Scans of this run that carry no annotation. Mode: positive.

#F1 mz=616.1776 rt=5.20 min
large (30-100%): [557.1659; 558.1678; 616.1793]
medium (10-30%): [540.0043]
small (0-10%): [102.0592; 125.9927; 180.0753; 331.9477; 361.1487; 385.1541; 402.8627; 475.9983; 493.4290; 499.1721; 543.1542; 555.1728; 559.2047; 614.1709]

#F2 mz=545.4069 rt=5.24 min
large (30-100%): [545.4052]
small (0-10%): [118.9927; 128.9527; 155.9597; 180.9440; 194.9379; 206.9138; 207.9847; 212.1104; 242.9316; 286.9691; 367.0291; 374.2139; 408.7848; 410.2032; 437.0570; 451.3485; 458.9576]

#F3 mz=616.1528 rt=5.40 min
large (30-100%): [557.1626; 558.1694]
medium (10-30%): [540.0087; 614.1760]
small (0-10%): [331.9564; 353.9643; 376.2180; 415.9693; 457.9869; 475.9902; 477.9985; 498.1488; 499.1555; 555.1772; 556.1667; 557.0767; 559.1711; 573.1606]

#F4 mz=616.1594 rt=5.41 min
large (30-100%): [557.1595; 558.1648]
medium (10-30%): [498.1523; 559.1696; 572.1528; 614.1732]
small (0-10%): [216.1042; 290.0125; 371.0455; 382.0351; 393.9659; 455.9912; 540.0060; 544.1616; 555.1782; 556.1838; 571.1794; 585.2686]

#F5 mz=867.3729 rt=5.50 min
large (30-100%): [453.1693]
medium (10-30%): [454.1724; 455.1793]
small (0-10%): [120.0810; 200.9493; 229.9952; 243.1359; 264.8496; 285.2402; 390.2195; 418.9170; 437.1867; 456.1758; 483.3006; 582.8044; 602.8138; 645.0155; 708.7006]

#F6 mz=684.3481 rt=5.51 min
large (30-100%): [437.1935]
medium (10-30%): [179.0853; 187.0991; 216.0635; 226.9519; 266.2815; 267.2855; 270.3065; 348.0095; 438.3018; 521.1345; 594.1816; 613.1692]
small (0-10%): [157.0937; 438.1876; 526.1423; 554.3136; 648.1701]

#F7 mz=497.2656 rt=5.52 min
large (30-100%): [437.1930; 438.1980]
medium (10-30%): [83.0620; 143.0046; 144.9835; 173.0152; 437.2436]
small (0-10%): [87.0542; 123.0410; 135.0115; 136.9852; 169.0437; 213.0615; 246.9423; 282.8423; 294.1662; 306.8168; 325.8916]

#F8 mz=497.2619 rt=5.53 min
large (30-100%): [83.0599; 437.1960]
medium (10-30%): [90.9781; 232.9268; 438.1979]
small (0-10%): [80.9510; 100.9575; 128.9532; 143.0019; 152.9830; 185.0101; 186.9453; 205.0842; 228.9074; 332.9014; 371.2222; 397.1073; 453.1670]

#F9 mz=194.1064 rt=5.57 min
large (30-100%): [107.0483; 135.0437]
medium (10-30%): [121.0729; 140.9518; 172.9341]
small (0-10%): [79.0549; 91.0558; 95.0469; 105.0684; 109.9267; 136.0473; 147.0331; 148.0716; 149.9319]

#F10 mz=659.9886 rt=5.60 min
large (30-100%): [616.1778; 617.1780]
medium (10-30%): [100.9414; 143.0548; 158.9661; 194.0471; 243.0334; 262.9275; 402.8733; 456.2321; 525.0264; 557.1623; 558.1640; 561.2944; 572.1561; 575.1755; 590.1236; 618.1815]

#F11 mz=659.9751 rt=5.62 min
large (30-100%): [616.1780]
medium (10-30%): [513.0765; 557.1646; 596.0056; 617.1795; 619.1829]
small (0-10%): [135.0009; 210.0627; 227.0986; 260.9026; 287.9944; 302.9041; 367.8023; 432.8052; 447.2425; 513.2805; 616.3745; 648.7660]

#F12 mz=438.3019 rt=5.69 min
large (30-100%): [81.0715; 90.9748; 106.9611; 128.9547; 142.9128; 155.0089; 160.9843; 166.9429; 186.9620; 266.2827; 266.8831; 282.9250; 284.2930; 285.3066; 288.0670; 338.2384]
medium (10-30%): [272.0374; 272.8349]

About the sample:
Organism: Fusobacterium ulcerans
Instrument: maXis
Study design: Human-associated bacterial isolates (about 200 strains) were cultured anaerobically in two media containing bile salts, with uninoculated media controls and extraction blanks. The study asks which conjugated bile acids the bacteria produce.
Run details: method: polar C18 reverse phase, positive ESI, maXis Q-ToF; time: 72 h anaerobic incubation; strain: Fusobacterium ulcerans, 12_1B; material: bacterial culture; medium: reinforced clostridial medium with bile salts; extract: methanol
Study: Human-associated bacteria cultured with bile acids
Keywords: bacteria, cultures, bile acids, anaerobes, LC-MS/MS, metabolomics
